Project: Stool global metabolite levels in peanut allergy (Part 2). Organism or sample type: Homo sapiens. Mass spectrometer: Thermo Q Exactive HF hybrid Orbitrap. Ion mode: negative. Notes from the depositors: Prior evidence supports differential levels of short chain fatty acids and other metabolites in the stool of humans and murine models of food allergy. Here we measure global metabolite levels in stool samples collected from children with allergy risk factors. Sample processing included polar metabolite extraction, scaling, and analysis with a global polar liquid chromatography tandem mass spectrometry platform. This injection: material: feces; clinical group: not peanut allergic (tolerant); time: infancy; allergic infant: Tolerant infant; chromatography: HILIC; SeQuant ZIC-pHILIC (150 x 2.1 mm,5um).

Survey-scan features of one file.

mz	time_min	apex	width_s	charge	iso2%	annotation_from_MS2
357.1037	9.90	4.9e5	16	-	-
191.0556	9.93	3.5e6	12	1	-
245.0432	9.93	2.6e6	12	1	-
220.1188	9.95	1.3e6	12	1	-
206.1030	9.95	7.9e5	14	1	-
135.0291	9.95	5.9e5	11	1	-
179.0555	9.98	9.7e6	21	1	1
188.0559	9.98	6.6e5	10	1	-
253.0929	10.01	2.9e6	15	1	1
149.0449	10.01	5.0e5	11	1	-
172.0609	10.03	3.4e6	12	1	-
164.0381	10.03	1.3e6	12	-	-
173.0927	10.03	6.7e5	12	1	-
138.0188	10.11	3.7e6	21	1	-
232.0936	10.13	4.1e5	22	1	-
134.8939	10.13	3.8e5	12	-	-
256.0592	10.13	3.1e5	14	1	34
289.0696	10.13	3.0e5	12	-	-
215.0326	10.18	3.5e6	15	1	29
102.0550	10.20	1.7e6	14	-	-
129.0186	10.22	2.9e5	13	-	-
96.9687	10.24	1.1e7	15	1	37
197.8076	10.24	2.1e6	8	-	-
195.8105	10.24	1.6e6	8	-	-
199.8046	10.24	7.6e5	8	-	-
202.0717	10.26	1.3e6	9	1	-
161.0562	10.26	7.1e5	17	1	-
244.1666	10.26	5.5e5	16	1	-
229.0021	10.26	4.8e5	14	1	-
399.0868	10.28	7.7e5	10	1	3
245.1143	10.37	2.9e6	20	1	-
217.0482	10.37	1.1e6	15	1	22
245.0434	10.37	1.1e6	16	1	22
189.0764	10.39	9.9e5	12	1	-
144.9748	10.44	3.6e5	58	-	-
181.0712	10.48	2.3e6	17	1	1
308.0988	10.48	6.0e5	14	1	-
115.0028	10.50	2.9e5	18	-	-
249.0614	10.52	3.4e5	17	1	-
205.0350	10.55	1.8e6	15	1	-
100.9846	10.55	8.6e5	157	-	-
191.0669	10.55	5.5e5	25	-	-
159.0657	10.55	3.3e5	16	1	-
272.0624	10.60	2.9e5	19	-	-
587.1469	10.65	6.7e5	22	1	5
187.0607	10.67	2.8e5	16	-	-
237.0615	10.71	3.5e6	15	1	1
165.0398	10.71	1.9e6	12	1	-
175.0607	10.75	4.9e5	17	1	-
230.0126	10.75	3.0e5	14	1	-
215.0325	10.77	3.8e6	16	1	26
188.0559	10.77	1.6e6	14	1	-
144.0659	10.80	8.3e5	13	1	-
209.0663	10.80	4.3e5	34	-	-
324.1299	10.82	9.7e5	12	1	-
256.0495	10.82	3.8e5	30	1	-
181.0282	10.84	4.5e5	17	-	-
248.1137	10.84	4.1e5	16	1	-
231.0985	10.87	4.5e6	16	1	-
218.0777	10.87	4.2e5	16	-	-
234.0980	10.87	4.1e5	14	1	-
298.1144	10.89	9.3e6	14	1	1
118.0499	10.91	1.0e7	15	1	-
232.0823	10.93	3.0e5	14	1	-
334.1257	10.95	2.0e6	20	1	2
227.1145	10.95	5.5e5	18	-	-
173.0450	10.95	4.4e5	16	1	-
310.1144	10.95	4.0e5	21	1	-
202.0716	10.95	2.9e5	15	-	-
154.0614	10.98	1.1e7	20	1	1
177.0398	11.02	1.9e7	20	1	1
163.0728	11.02	1.2e6	17	-	-
357.1038	11.02	1.1e6	20	1	-
130.0501	11.02	1.0e6	12	1	-
195.0505	11.05	2.0e6	19	1	-
159.0292	11.05	1.4e6	16	-	-
121.0286	11.09	5.5e5	14	1	-
165.0186	11.11	9.2e6	13	1	-
242.0517	11.13	5.3e6	44	1	1
349.0169	11.13	1.2e6	16	1	7	C11H13N2O7S2-
177.0225	11.13	3.4e5	13	-	-
196.0280	11.15	6.3e6	14	1	2
122.0017	11.15	5.4e5	11	-	-
176.0560	11.17	4.8e5	57	-	-
245.0124	11.19	4.3e6	14	1	3
205.0348	11.19	5.7e5	13	-	-
88.0393	11.21	1.9e7	16	1	-
268.1037	11.21	9.2e5	12	1	-
239.0768	11.21	3.3e5	37	-	-
225.0612	11.23	3.7e5	33	-	-
85.0284	11.23	3.6e5	35	-	-
179.0555	11.26	2.5e7	37	1	1
359.1197	11.26	1.0e7	16	1	1
367.1052	11.26	2.8e6	36	1	2
87.0077	11.26	6.8e5	18	-	-
366.1088	11.26	6.0e5	35	-	-
141.0162	11.26	4.1e5	46	-	-
381.1011	11.26	3.1e5	18	1	-
226.0389	11.26	3.0e5	28	-	-
286.0602	11.26	3.0e5	22	-	-
89.0233	11.28	1.4e7	47	1	-
113.0233	11.28	8.0e6	41	1	-
161.0448	11.28	7.3e6	30	1	-
101.0233	11.28	4.9e6	42	1	-
71.0127	11.28	4.6e6	39	1	-
119.0340	11.28	3.8e6	39	1	-
193.0348	11.28	3.0e6	19	1	-
143.0341	11.28	3.0e6	39	1	-
149.0449	11.28	7.0e5	25	1	-
243.0178	11.35	2.4e6	16	1	-
124.0314	11.35	6.7e5	19	-	-
304.0709	11.37	1.2e7	16	1	3
124.0064	11.40	5.9e7	16	1	4
188.0559	11.40	1.2e7	13	1	1
145.0498	11.40	2.9e5	8	-	-
364.0919	11.40	2.9e5	16	-	-
339.0932	11.42	1.8e6	17	1	-
249.0219	11.42	1.1e6	10	1	7
436.1127	11.42	2.9e5	21	1	-
271.0040	11.44	3.3e5	14	-	-
123.9819	11.49	3.8e5	10	-	-
187.1083	11.51	1.1e6	13	1	-
218.0665	11.51	3.8e5	26	-	-
261.0285	11.59	4.7e5	16	-	-
177.0398	11.64	2.9e6	19	1	-
200.0559	11.64	4.9e5	13	1	-
94.9795	11.66	5.0e6	119	-	-
146.0765	11.66	3.6e5	4	-	-
78.9579	11.71	1.3e6	13	-	-
240.0511	11.71	6.2e5	12	1	-
110.9842	11.74	8.8e6	15	1	-
152.0589	11.74	9.2e5	12	-	-
173.0927	11.74	5.0e5	13	1	-
258.0384	11.74	4.2e5	10	-	-
146.0450	11.76	5.0e7	15	1	1
131.0340	11.76	1.2e7	18	1	-
168.0272	11.76	1.0e6	15	1	-
128.0345	11.76	6.7e5	14	1	-
488.1620	11.78	3.3e5	17	1	-
191.0555	11.81	3.2e5	38	-	-
174.0401	11.84	2.1e7	14	1	1
186.0402	11.87	3.4e6	11	1	-
102.0549	11.92	9.8e6	17	1	-
187.0242	11.92	7.1e6	13	1	1
267.0720	11.92	7.2e5	13	1	-
143.0343	11.92	3.2e5	34	-	-
116.0706	11.94	1.2e7	15	1	-
265.0566	11.97	1.6e7	15	1	1
147.0290	11.99	1.3e7	13	1	-
132.0292	11.99	1.0e7	14	1	-
137.0398	11.99	8.3e5	11	-	-
221.0662	12.01	3.2e5	30	-	-
474.1465	12.01	3.1e5	13	1	-
264.1088	12.03	3.0e5	16	-	-
74.0236	12.08	1.7e6	13	-	-
84.0080	12.08	9.5e5	245	-	-
100.9846	12.08	7.6e5	42	-	-
144.9748	12.08	3.1e5	49	-	-
90.9703	12.08	3.0e5	25	-	-
202.0352	12.08	3.0e5	11	-	-
217.0826	12.11	3.6e6	13	1	-
214.0482	12.11	1.6e6	10	-	-
104.0343	12.11	5.7e5	10	-	-
193.0171	12.11	5.0e5	13	1	-
247.0933	12.13	8.9e5	15	1	-
117.0404	12.21	3.8e6	4	1	-
73.0283	12.23	1.3e7	6	-	-
117.0035	12.26	6.2e5	6	-	-
139.0004	12.28	1.3e6	18	-	-
117.0314	12.28	7.4e5	18	-	-
243.0177	12.28	3.2e5	21	-	-
116.7184	12.31	1.3e6	11	-	-
253.0562	12.31	4.5e5	18	-	-
148.0323	12.31	3.0e5	19	-	-
73.0283	12.33	1.9e7	11	1	-
460.1389	12.33	3.1e5	13	-	-
117.0182	12.35	1.1e9	18	1	1
174.0876	12.35	1.3e6	15	-	-
117.3192	12.35	1.2e6	11	-	-
201.0011	12.35	5.1e5	9	-	-
102.0551	12.35	4.4e5	37	-	-
100.9846	12.35	4.4e5	10	-	-
172.9760	12.35	3.2e5	13	-	-
99.0076	12.37	1.0e7	18	1	-
257.0277	12.37	3.7e5	11	-	-
116.9951	12.39	1.0e7	12	-	-
459.1355	12.39	1.1e6	16	-	-
129.0183	12.39	3.3e5	8	-	-
117.0410	12.41	1.3e7	14	-	-
116.7420	12.43	3.2e5	8	-	-
342.1118	12.46	3.3e5	17	-	-
117.0417	12.48	5.1e6	8	1	-
263.0769	12.50	3.0e5	15	-	-
179.0555	12.55	5.8e5	20	-	-
341.1087	12.57	2.9e6	44	-	-
404.1043	12.57	7.9e5	43	1	-
221.0660	12.57	4.0e5	18	-	-
122.0237	12.62	4.4e6	18	1	-
166.0139	12.64	1.5e6	17	1	-
117.0417	12.64	8.8e5	13	-	-
221.9716	12.64	7.2e5	17	1	-
216.1349	12.64	7.2e5	15	1	-
399.0457	12.64	3.3e5	13	1	-
116.9955	12.66	1.1e6	9	-	-
203.0668	12.66	3.2e5	14	1	-
177.0398	12.66	3.2e5	23	-	-
132.0657	12.70	8.9e5	11	1	-
101.0234	12.74	5.2e5	140	-	-
170.0565	12.74	3.0e5	14	-	-
233.0777	12.76	5.9e5	18	1	-
133.0135	12.76	4.7e5	12	-	-
116.9958	12.78	3.4e5	13	-	-
340.1248	12.87	8.8e5	14	1	1
103.0026	12.92	2.2e7	16	1	-
116.0708	12.96	6.5e5	138	-	-
130.0865	13.07	5.1e5	442	-	-
232.1299	13.13	3.1e5	14	1	-
133.0133	13.19	1.7e7	13	1	1
115.0028	13.19	5.0e5	10	1	-
193.0349	13.43	3.1e6	53	1	-
503.1621	13.43	3.5e5	32	1	-
179.0556	13.49	1.1e6	15	1	1
152.9856	13.58	6.7e5	11	1	2
244.1667	13.83	7.4e5	23	1	-
203.1033	14.26	4.0e5	12	1	-
189.0876	14.61	7.2e5	13	1	-
88.9870	14.76	2.1e6	18	1	-
96.9590	14.95	2.1e7	12	1	5
194.9270	14.95	1.3e7	9	1	9
138.9697	14.95	2.4e6	12	-	-
216.9091	14.95	6.3e5	12	-	-
118.9410	14.97	7.3e5	17	-	-
189.0400	15.10	5.5e5	6	1	-
261.0074	15.18	4.2e5	19	1	3
175.0242	15.33	1.8e7	16	1	1
157.0135	15.33	9.6e5	13	1	-
191.0192	15.35	3.1e5	17	1	-
96.9686	15.57	5.1e5	498	-	-
136.0759	17.09	1.1e6	52	1	-
93.0335	17.41	3.8e5	804	-	-
131.0816	17.55	3.7e6	21	1	1
185.0902	19.25	3.1e5	21	-	-
145.0974	19.31	1.4e7	20	1	-
229.0803	19.31	3.3e5	23	1	-
146.9650	19.33	8.0e5	46	-	-
173.1037	20.38	1.3e6	25	1	-
183.1121	20.40	5.2e5	23	-	-
74.9927	22.90	2.8e5	52	-	-
90.9703	24.34	1.0e6	891	-	-
117.0184	26.03	3.5e5	5	-	-
400.8677	26.20	3.8e5	45	1	-
294.9035	26.20	3.8e5	63	-	-
80.0107	26.25	4.8e5	32	-	-
144.9746	26.29	4.9e6	41	1	1
166.9567	26.29	3.1e6	28	1	-
122.9665	26.29	2.5e6	28	1	-
188.9388	26.29	2.0e6	26	1	-
184.9674	26.29	1.6e6	28	1	-
228.9316	26.29	8.7e5	29	1	1
100.9845	26.31	8.5e6	43	-	-
162.9593	26.31	1.5e6	26	1	1
94.9919	26.93	4.9e5	226	-	-
72.9686	27.38	1.7e6	9	-	-
138.9407	27.41	8.3e5	54	-	-
182.9308	27.44	1.4e6	54	1	1
139.9746	27.59	9.5e6	35	-	-
95.9846	27.59	5.3e6	36	-	-
141.9730	27.59	4.3e5	32	-	-
119.0008	27.59	2.8e5	33	-	-
160.9486	27.61	2.8e7	35	1	7
116.9585	27.61	2.3e7	37	-	-
198.9048	27.61	1.3e7	29	1	13
236.8610	27.61	1.1e7	26	1	18
260.9057	27.61	4.7e6	29	1	9
154.9146	27.61	4.3e6	29	-	-
336.8176	27.61	3.4e6	23	-	-
72.9686	27.61	3.0e6	26	-	-
298.8616	27.61	2.9e6	25	-	-
220.8869	27.61	1.7e6	40	-	-
216.9155	27.61	1.2e6	26	-	-
398.8178	27.61	1.0e6	22	1	24
436.7737	27.61	9.9e5	22	1	33
292.8277	27.61	7.2e5	23	-	-
338.8154	27.61	7.0e5	23	-	-
300.8597	27.61	4.4e5	25	-	-
177.9309	27.61	4.3e5	24	-	-
242.8948	27.61	4.1e5	26	-	-
320.8433	27.61	3.9e5	32	-	-
144.9537	27.61	3.8e5	32	-	-
156.9129	27.61	3.6e5	17	-	-
360.8618	27.63	5.4e5	24	1	23
374.7731	27.63	4.4e5	23	-	-
118.9567	27.65	1.4e6	22	-	-
254.8715	27.65	3.9e5	25	-	-
160.9120	27.65	2.9e5	10	-	-
116.9359	27.65	2.8e5	18	-	-
276.8534	27.69	2.8e5	32	-	-
118.9567	27.77	1.2e6	15	-	-
